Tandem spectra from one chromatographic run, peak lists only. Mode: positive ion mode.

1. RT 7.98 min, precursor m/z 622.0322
104.1064  6% | 184.0773  25% | 212.9216  7% | 265.0133  7% | 272.0198  6% | 283.0195  17% | 287.9440  9% | 289.9467  6% | 344.0599  6% | 393.9736  7% | 476.0022  9% | 540.0119  14% | 620.2913  6% | 622.0278  100%

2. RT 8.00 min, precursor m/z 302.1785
88.0404  100% | 118.9205  43% | 136.9273  41% | 154.9437  27% | 172.9552  34% | 184.0712  55% | 210.9708  21% | 228.9794  54% | 240.0974  85% | 246.9900  31% | 282.1602  23% | 291.1601  31% | 292.1409  70% | 299.6780  20%

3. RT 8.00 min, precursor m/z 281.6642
88.0386  100% | 118.9178  21% | 136.9307  59% | 149.0118  26% | 154.9433  47% | 172.9538  32% | 184.0727  64% | 190.9633  22% | 192.9605  23% | 210.9692  29% | 228.9758  27% | 240.1006  80% | 241.1035  27% | 246.9865  28%

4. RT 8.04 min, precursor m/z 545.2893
146.9820  58% | 184.0733  36% | 208.0004  30% | 210.9686  26% | 341.3075  100% | 342.3073  37% | 461.2641  77% | 477.2330  54% | 478.2311  27% | 487.2790  34% | 495.2421  52% | 496.2406  28% | 526.3130  36% | 545.2961  80%

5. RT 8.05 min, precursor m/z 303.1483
88.0394  46% | 118.9210  56% | 136.9300  100% | 154.9437  80% | 172.9549  76% | 190.9640  76% | 210.9604  22% | 228.9797  84% | 230.9981  22% | 246.9902  48% | 270.1482  52% | 279.1530  63% | 288.1588  40% | 292.1496  25%

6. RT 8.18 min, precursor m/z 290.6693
99.1154  24% | 104.1080  75% | 109.1005  24% | 118.9230  33% | 139.0184  32% | 148.0371  26% | 158.0359  27% | 167.0451  34% | 173.0064  25% | 178.9163  25% | 184.0743  100% | 241.0313  28% | 258.0094  26% | 288.9664  24%

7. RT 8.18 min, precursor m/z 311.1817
81.0705  48% | 136.9209  35% | 184.0727  58% | 199.9382  42% | 240.0955  38% | 255.9609  37% | 256.0094  100% | 272.9694  39% | 291.1716  92% | 299.6734  63% | 307.1612  44% | 308.6627  82% | 309.1492  39% | 309.1669  41%

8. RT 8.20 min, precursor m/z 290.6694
97.0994  100% | 104.1049  100% | 106.0509  60% | 149.0142  71% | 158.0402  90% | 167.0489  74% | 172.9531  83% | 174.9541  64% | 245.0236  71% | 251.0841  83% | 262.0319  88% | 267.2520  62% | 276.0670  90% | 289.1559  67%

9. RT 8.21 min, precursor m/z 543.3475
86.0966  3% | 104.1065  43% | 146.9840  4% | 162.9494  3% | 180.9592  3% | 184.0768  6% | 210.9697  3% | 341.3050  12% | 477.2293  3% | 487.2824  62% | 488.2840  13% | 506.2983  2% | 506.3652  9% | 543.3469  100%

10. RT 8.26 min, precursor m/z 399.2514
129.0908  25% | 170.1586  8% | 184.0731  19% | 196.9363  8% | 207.0971  8% | 222.1852  8% | 298.3151  14% | 314.2440  14% | 370.0314  7% | 379.2718  9% | 379.7551  11% | 388.2325  9% | 389.2693  14% | 399.2527  100%

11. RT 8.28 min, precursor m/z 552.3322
83.0849  8% | 88.0386  10% | 98.9875  9% | 106.0487  23% | 155.0115  16% | 184.0746  51% | 367.3253  100% | 368.3290  18% | 380.3112  20% | 447.2931  17% | 506.2694  9% | 527.9848  13% | 534.3225  22% | 550.3913  42%

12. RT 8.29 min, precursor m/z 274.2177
118.9200  10% | 168.9579  21% | 170.1008  8% | 194.1263  8% | 212.1450  23% | 226.1625  24% | 227.1677  14% | 241.1141  9% | 242.1271  10% | 250.1254  9% | 254.1732  10% | 256.2051  100% | 257.2160  9% | 261.1266  8%

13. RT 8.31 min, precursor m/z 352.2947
123.1121  7% | 125.0021  7% | 184.0730  100% | 185.0803  18% | 196.1458  6% | 196.9096  6% | 264.2701  50% | 312.1396  6% | 317.1547  7% | 332.2036  8% | 343.2551  7% | 343.2908  13% | 343.7858  10% | 344.2915  9%

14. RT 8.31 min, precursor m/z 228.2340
95.0842  9% | 125.1337  12% | 129.9693  8% | 145.9535  11% | 149.0018  8% | 163.0066  16% | 181.9736  9% | 184.9837  10% | 186.9239  8% | 187.1172  16% | 211.7956  18% | 215.7954  13% | 224.0416  8% | 228.2334  100%

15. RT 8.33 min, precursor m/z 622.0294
228.9090  6% | 309.9530  6% | 310.9444  6% | 311.9533  7% | 352.0869  6% | 393.9725  13% | 457.9861  7% | 458.7703  6% | 477.9956  10% | 523.3685  6% | 539.9987  10% | 619.3594  8% | 619.4361  9% | 622.0272  100%

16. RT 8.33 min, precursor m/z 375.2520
104.1039  20% | 129.0878  11% | 135.1204  11% | 161.0464  11% | 180.9613  13% | 184.0813  14% | 284.9378  12% | 290.0859  12% | 304.1378  15% | 335.8544  11% | 343.0928  12% | 373.2290  12% | 373.2755  16% | 375.2547  100%

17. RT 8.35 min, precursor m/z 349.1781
184.0761  37% | 196.0011  7% | 218.9301  9% | 222.2442  8% | 224.9079  7% | 233.0686  8% | 264.2669  28% | 300.1483  8% | 317.1085  14% | 337.0911  8% | 343.2844  32% | 347.2479  8% | 347.2707  7% | 349.1772  100%

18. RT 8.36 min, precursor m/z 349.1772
151.0991  9% | 184.0768  100% | 212.1340  9% | 215.1024  12% | 264.2688  17% | 287.0035  14% | 315.1889  11% | 317.1754  12% | 320.0835  11% | 322.2629  9% | 343.2929  28% | 343.3296  10% | 347.2653  21% | 349.1761  78%

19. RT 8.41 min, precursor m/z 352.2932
121.1012  6% | 124.9986  4% | 184.0736  100% | 219.2074  4% | 239.2349  4% | 256.2618  9% | 264.2691  61% | 265.2688  12% | 301.7514  4% | 311.0732  5% | 343.2880  19% | 343.7871  10% | 348.9387  5% | 350.1758  5%

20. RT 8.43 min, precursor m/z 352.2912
86.0960  6% | 95.0846  6% | 184.0733  100% | 221.2257  6% | 256.2603  9% | 261.2269  6% | 264.1371  6% | 264.2350  6% | 264.2673  50% | 265.2739  15% | 335.3157  5% | 343.2896  31% | 343.7849  24% | 350.1787  10%

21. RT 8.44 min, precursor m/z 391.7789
184.0732  19% | 198.9684  16% | 202.9694  12% | 216.9803  19% | 258.0446  13% | 362.2620  25% | 371.2717  100% | 371.7327  12% | 371.7687  33% | 372.2630  25% | 372.7760  14% | 380.2701  58% | 380.7788  14% | 389.2791  14%

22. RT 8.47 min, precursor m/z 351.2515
86.0985  6% | 123.1211  5% | 184.0737  68% | 185.0805  5% | 256.2655  6% | 264.2699  63% | 265.2717  12% | 268.9167  5% | 343.2881  44% | 343.7959  21% | 344.2957  5% | 349.1233  5% | 349.1808  45% | 351.2538  100%

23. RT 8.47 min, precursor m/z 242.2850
85.1041  16% | 162.9488  8% | 178.9627  7% | 199.9651  5% | 200.2065  8% | 210.8994  7% | 214.1258  12% | 217.1430  12% | 235.1313  9% | 242.2864  100%

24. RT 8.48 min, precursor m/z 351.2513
85.1059  3% | 125.0010  5% | 166.1621  3% | 184.0743  61% | 225.1834  2% | 239.2367  4% | 264.2703  22% | 309.2004  4% | 311.1939  3% | 343.2843  19% | 343.7863  4% | 349.1806  15% | 349.2429  6% | 351.2502  100%

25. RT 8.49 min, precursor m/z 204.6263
112.9915  4% | 122.1057  4% | 131.0005  14% | 137.1323  5% | 139.1102  5% | 149.0127  25% | 160.0197  5% | 163.1493  4% | 167.0249  12% | 179.9915  5% | 180.0143  5% | 184.0796  4% | 193.1175  100% | 202.1222  10%

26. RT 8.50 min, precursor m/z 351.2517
85.0992  3% | 86.0959  4% | 125.0018  8% | 130.1174  3% | 184.0745  62% | 185.0708  3% | 205.1998  4% | 245.9355  3% | 256.9225  3% | 264.2705  23% | 343.2855  21% | 343.7935  7% | 349.1815  8% | 351.2518  100%

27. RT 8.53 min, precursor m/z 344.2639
116.0512  8% | 124.9984  12% | 184.0753  44% | 239.1601  7% | 240.2644  16% | 261.9031  7% | 264.2707  23% | 265.2819  10% | 298.2560  15% | 327.2390  9% | 342.2273  8% | 342.2744  7% | 342.3514  8% | 344.2608  100%

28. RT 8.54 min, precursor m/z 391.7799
86.0992  10% | 162.9451  18% | 184.0768  21% | 198.9687  14% | 216.9736  10% | 264.2687  15% | 362.2595  23% | 362.7655  15% | 371.2638  100% | 371.7667  18% | 372.2641  12% | 380.2715  29% | 380.7745  25% | 389.7736  11%

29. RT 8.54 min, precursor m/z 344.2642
122.1097  15% | 125.0023  19% | 137.1334  11% | 143.0697  11% | 184.0745  41% | 194.0275  12% | 222.9135  15% | 240.2455  16% | 240.2682  24% | 241.2654  11% | 256.2701  11% | 264.2709  29% | 265.2723  24% | 344.2627  100%

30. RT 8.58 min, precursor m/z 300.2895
85.1008  9% | 95.0859  14% | 135.0718  10% | 139.1522  10% | 181.1718  14% | 201.0238  8% | 240.1712  10% | 251.8806  11% | 253.1291  12% | 253.1568  11% | 268.1419  11% | 282.2490  12% | 283.2675  17% | 300.2935  100%

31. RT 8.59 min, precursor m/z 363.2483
88.0409  11% | 99.1153  8% | 184.0728  9% | 185.0798  10% | 195.9377  9% | 240.0999  12% | 264.2677  10% | 270.0483  9% | 281.0938  13% | 306.1134  8% | 340.0134  12% | 340.7640  11% | 361.1325  10% | 363.2469  100%

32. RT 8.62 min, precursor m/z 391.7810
180.9577  13% | 184.0714  17% | 190.9670  15% | 216.9805  26% | 264.2716  17% | 362.2617  19% | 362.7623  15% | 371.2652  100% | 371.7725  30% | 372.2688  14% | 380.2672  87% | 380.7739  27% | 385.2086  12% | 390.2568  14%

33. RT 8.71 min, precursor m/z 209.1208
84.9612  11% | 130.9997  14% | 132.9855  12% | 161.0903  13% | 162.0047  14% | 162.0549  12% | 167.0243  31% | 172.0974  15% | 181.1101  29% | 190.0462  12% | 199.1478  12% | 204.1939  12% | 205.1304  15% | 209.1219  100%

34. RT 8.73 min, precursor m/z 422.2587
81.0743  10% | 118.0800  12% | 121.1004  11% | 149.0138  20% | 186.1358  12% | 193.1015  9% | 221.1251  26% | 339.2302  14% | 367.1963  11% | 368.2054  11% | 376.6664  9% | 380.2689  15% | 403.2804  17% | 422.2603  100%

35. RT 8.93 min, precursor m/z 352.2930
85.1008  5% | 184.0750  100% | 185.0770  6% | 239.2371  6% | 240.2402  4% | 264.2686  43% | 265.2715  14% | 303.1897  8% | 304.1843  4% | 315.2628  6% | 343.2848  32% | 343.7903  9% | 344.2977  4% | 350.2701  7%

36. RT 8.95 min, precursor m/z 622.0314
227.9246  6% | 264.2730  7% | 288.9325  6% | 322.2783  6% | 371.2692  6% | 380.2678  10% | 380.7797  7% | 389.7839  7% | 477.9918  7% | 510.3878  9% | 510.8808  12% | 540.0086  8% | 619.3700  7% | 622.0303  100%

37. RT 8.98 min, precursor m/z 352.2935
104.1021  7% | 138.0555  6% | 184.0757  100% | 201.0917  6% | 263.2414  8% | 264.2711  62% | 265.2725  10% | 285.1898  8% | 303.1824  16% | 304.1767  5% | 315.2597  9% | 332.2195  6% | 343.2904  32% | 343.7875  8%

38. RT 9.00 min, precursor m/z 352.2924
81.0707  4% | 83.0844  4% | 86.0969  5% | 124.9954  10% | 184.0470  5% | 184.0752  100% | 185.0768  9% | 196.1340  4% | 256.2674  11% | 264.2708  63% | 265.2753  9% | 331.3011  5% | 343.2847  15% | 343.7927  12%

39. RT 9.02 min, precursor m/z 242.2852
85.0663  7% | 121.1048  6% | 130.9960  7% | 149.0122  4% | 154.1298  8% | 178.9613  7% | 197.1194  10% | 204.9965  5% | 222.1002  5% | 222.1302  9% | 238.8586  5% | 238.9183  5% | 242.2884  100%

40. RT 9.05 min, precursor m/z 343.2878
82.0750  11% | 114.0976  12% | 144.9912  11% | 184.0749  100% | 225.1085  14% | 251.2460  10% | 254.9293  11% | 255.0918  10% | 264.2708  57% | 265.2737  15% | 271.0074  11% | 308.7525  12% | 337.6701  12% | 343.2831  19%

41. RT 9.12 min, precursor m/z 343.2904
97.1013  10% | 177.9722  12% | 184.0415  15% | 184.0757  85% | 225.1064  18% | 239.2437  16% | 264.2674  100% | 265.2707  21% | 266.9465  10% | 311.6932  12% | 324.3270  15% | 333.2201  13% | 341.2800  13% | 343.2945  12%

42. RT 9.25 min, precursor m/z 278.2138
121.0907  8% | 134.0593  19% | 138.0683  10% | 149.0233  6% | 150.0576  22% | 151.0624  74% | 151.9632  6% | 161.0691  8% | 166.0876  99% | 167.0802  8% | 210.9253  10% | 233.1400  10% | 236.0971  10% | 278.2132  100%

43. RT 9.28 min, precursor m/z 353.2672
85.1029  6% | 165.0852  5% | 171.0844  4% | 184.0738  71% | 206.2036  4% | 264.2375  6% | 264.2684  43% | 265.2722  18% | 313.2037  5% | 331.3049  5% | 343.2882  29% | 343.7835  18% | 351.2297  54% | 353.2675  100%

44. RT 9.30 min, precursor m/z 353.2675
80.0226  2% | 125.0020  2% | 184.0748  25% | 185.0772  3% | 264.2701  28% | 265.2749  6% | 268.0273  2% | 331.3003  2% | 343.2871  6% | 343.7891  6% | 344.4267  3% | 351.1759  5% | 351.2318  69% | 353.2679  100%

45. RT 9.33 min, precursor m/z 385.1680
140.9871  26% | 142.9799  26% | 185.0102  22% | 189.0065  57% | 191.0391  27% | 203.0207  29% | 207.0296  24% | 211.0055  31% | 211.0287  32% | 215.0311  31% | 233.0866  58% | 243.0684  22% | 383.1684  100% | 385.1693  94%

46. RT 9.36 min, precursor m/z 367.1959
140.0753  5% | 141.0215  3% | 149.1376  3% | 163.1489  5% | 175.1191  5% | 197.1328  3% | 205.0461  4% | 207.0619  3% | 236.9386  3% | 245.2215  3% | 284.3091  3% | 365.1497  3% | 365.2775  4% | 367.1949  100%

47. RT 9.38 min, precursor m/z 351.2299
86.0992  5% | 159.0086  5% | 184.0734  80% | 189.1038  4% | 221.1406  5% | 256.2597  5% | 264.2693  46% | 265.2750  13% | 315.2589  4% | 331.3077  4% | 339.8801  4% | 343.2860  34% | 343.7898  11% | 351.2316  100%

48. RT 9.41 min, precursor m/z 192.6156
79.0386  12% | 130.0514  15% | 136.0815  20% | 137.0572  21% | 143.0408  15% | 143.0907  11% | 150.0619  15% | 151.0652  15% | 157.0677  12% | 164.0781  12% | 166.0742  11% | 181.1084  100% | 183.0731  13% | 190.1136  17%

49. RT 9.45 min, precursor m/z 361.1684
140.9863  31% | 167.0001  22% | 169.0177  25% | 181.0224  16% | 185.0126  22% | 189.0022  24% | 191.0070  19% | 203.0235  19% | 210.1274  24% | 211.0299  17% | 229.0366  18% | 265.0750  19% | 359.1657  31% | 361.1664  100%

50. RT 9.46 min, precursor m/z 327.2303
91.0632  5% | 115.0513  5% | 129.0882  3% | 178.0764  3% | 245.0436  4% | 280.9120  3% | 281.1666  3% | 283.9057  3% | 286.2933  3% | 288.2364  3% | 307.1562  5% | 325.1992  3% | 325.2683  13% | 327.2283  100%

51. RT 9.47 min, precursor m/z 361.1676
140.9858  33% | 142.9818  26% | 152.9843  27% | 157.0193  19% | 166.9999  30% | 169.0156  23% | 189.0072  30% | 203.0179  29% | 211.0318  22% | 222.9975  21% | 241.0394  33% | 265.0728  21% | 359.1703  45% | 361.1669  100%

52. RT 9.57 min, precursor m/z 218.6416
81.0737  12% | 97.1000  9% | 109.1018  5% | 121.1046  6% | 131.0023  18% | 149.0129  25% | 153.0033  4% | 153.9353  8% | 167.0202  20% | 197.8302  6% | 199.1357  8% | 207.1327  100% | 216.1355  6% | 217.1011  14%

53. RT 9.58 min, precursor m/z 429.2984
223.2762  2% | 247.2401  3% | 257.0656  3% | 259.0476  3% | 303.2164  2% | 316.2579  3% | 337.1719  3% | 339.2233  5% | 385.7600  3% | 389.7195  3% | 427.1873  4% | 427.2334  2% | 427.3058  34% | 429.2997  100%

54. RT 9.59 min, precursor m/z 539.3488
223.1480  2% | 282.2812  3% | 337.1973  2% | 362.2569  2% | 371.7672  3% | 380.7766  2% | 399.7687  3% | 409.2758  2% | 410.2986  2% | 452.2002  3% | 508.0283  2% | 521.3289  2% | 536.3606  2% | 539.3495  100%

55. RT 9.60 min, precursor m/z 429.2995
111.1197  8% | 118.9224  11% | 167.1425  10% | 180.1765  11% | 198.9700  10% | 319.3239  12% | 330.1479  9% | 357.1830  13% | 369.2078  23% | 385.2794  10% | 395.2531  9% | 427.3055  97% | 427.3589  11% | 429.2974  100%

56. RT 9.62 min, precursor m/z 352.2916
82.0624  9% | 86.0977  13% | 121.1062  8% | 125.0021  10% | 128.9794  10% | 150.0679  10% | 184.0737  100% | 185.0752  10% | 195.0886  7% | 256.2688  9% | 264.2692  66% | 265.2700  24% | 342.2713  8% | 343.7892  12%

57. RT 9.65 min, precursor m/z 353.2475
85.0780  5% | 111.1221  7% | 125.0000  13% | 184.0742  100% | 185.0758  6% | 203.1286  4% | 239.2351  6% | 256.2599  7% | 264.2698  66% | 265.2675  9% | 331.2992  8% | 343.2860  33% | 343.7832  12% | 353.2460  83%

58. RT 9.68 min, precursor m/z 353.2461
124.9993  15% | 173.1098  7% | 184.0759  100% | 185.0780  13% | 226.8900  7% | 256.2592  7% | 256.9825  5% | 264.2708  91% | 265.2723  25% | 331.2391  9% | 331.2968  11% | 343.2871  38% | 343.7859  22% | 353.2454  29%

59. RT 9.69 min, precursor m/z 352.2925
107.0888  5% | 124.9978  4% | 184.0744  100% | 196.1397  4% | 239.2364  4% | 256.2607  6% | 264.2683  57% | 265.2726  7% | 306.1074  4% | 318.0577  6% | 343.2858  16% | 343.6993  5% | 343.7813  11% | 350.3074  13%

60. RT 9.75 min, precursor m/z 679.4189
124.9999  8% | 184.0746  78% | 324.1870  4% | 329.0128  4% | 351.1248  5% | 395.0808  5% | 411.0464  7% | 426.9875  4% | 575.6304  5% | 594.2029  4% | 614.5201  4% | 631.4269  4% | 677.4197  7% | 679.4204  100%

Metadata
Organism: Mus musculus
Instrument: maXis
Material: fetal intestine
Treatment: control with PIC
Dataset: CalTech murine model autism study
Repository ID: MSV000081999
